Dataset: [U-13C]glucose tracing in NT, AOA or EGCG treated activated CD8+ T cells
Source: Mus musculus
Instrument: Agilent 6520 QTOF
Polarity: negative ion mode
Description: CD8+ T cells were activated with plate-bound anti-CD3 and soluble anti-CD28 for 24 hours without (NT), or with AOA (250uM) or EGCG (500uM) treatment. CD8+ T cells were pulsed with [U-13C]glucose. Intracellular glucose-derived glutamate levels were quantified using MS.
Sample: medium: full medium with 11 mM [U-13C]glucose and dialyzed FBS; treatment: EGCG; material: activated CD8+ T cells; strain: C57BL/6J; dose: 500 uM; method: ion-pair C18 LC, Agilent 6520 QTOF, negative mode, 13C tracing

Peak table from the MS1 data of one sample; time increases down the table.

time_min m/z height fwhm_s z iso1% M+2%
6.45 1072.654 1.3e3 1 - - -
6.45 842.053 1.2e3 2 - - -
6.45 218.933 1.2e3 8 - - -
6.46 277.033 3.7e3 3 - - -
6.46 248.078 2.2e3 3 - - -
6.46 114.029 2.1e3 1 - - -
6.46 505.835 1.7e3 2 - - -
6.46 196.035 1.9e3 2 - - -
6.46 194.030 1.7e3 2 - - -
6.46 179.055 1.9e3 3 - - -
6.47 378.145 3.7e3 1 - - -
6.47 446.977 2.2e3 2 - - -
6.47 544.952 2.0e3 2 - - -
6.47 566.933 1.5e3 2 - - -
6.47 110.045 1.1e3 2 - - -
6.47 762.708 4.3e3 4 - - -
6.47 904.652 1.8e3 2 - - -
6.47 544.774 1.8e3 4 - - -
6.47 800.707 1.5e3 3 - - -
6.48 522.792 3.0e3 4 - - -
6.48 784.693 2.1e3 3 - - -
6.48 680.745 1.9e3 4 - - -
6.48 1002.628 1.3e3 2 - - -
6.48 642.750 3.3e3 4 - - -
6.48 396.863 2.3e3 4 - - -
6.48 926.638 1.2e3 3 - - -
6.49 328.878 3.3e3 4 - - -
6.49 448.839 3.9e3 4 - - -
6.49 244.898 1.5e3 4 - - -
6.49 426.855 4.1e3 5 - - -
6.49 374.884 2.2e3 4 - - -
6.49 732.721 1.6e3 3 - - -
6.49 390.899 1.3e3 2 - - -
6.50 180.973 1.9e3 4 - - -
6.50 464.853 1.6e3 4 - - -
6.50 470.819 2.5e3 4 - - -
6.50 214.933 1.9e3 5 - - -
6.50 710.733 1.6e3 3 - - -
6.50 244.896 1.1e3 3 - - -
6.51 296.889 1.6e3 3 - - -
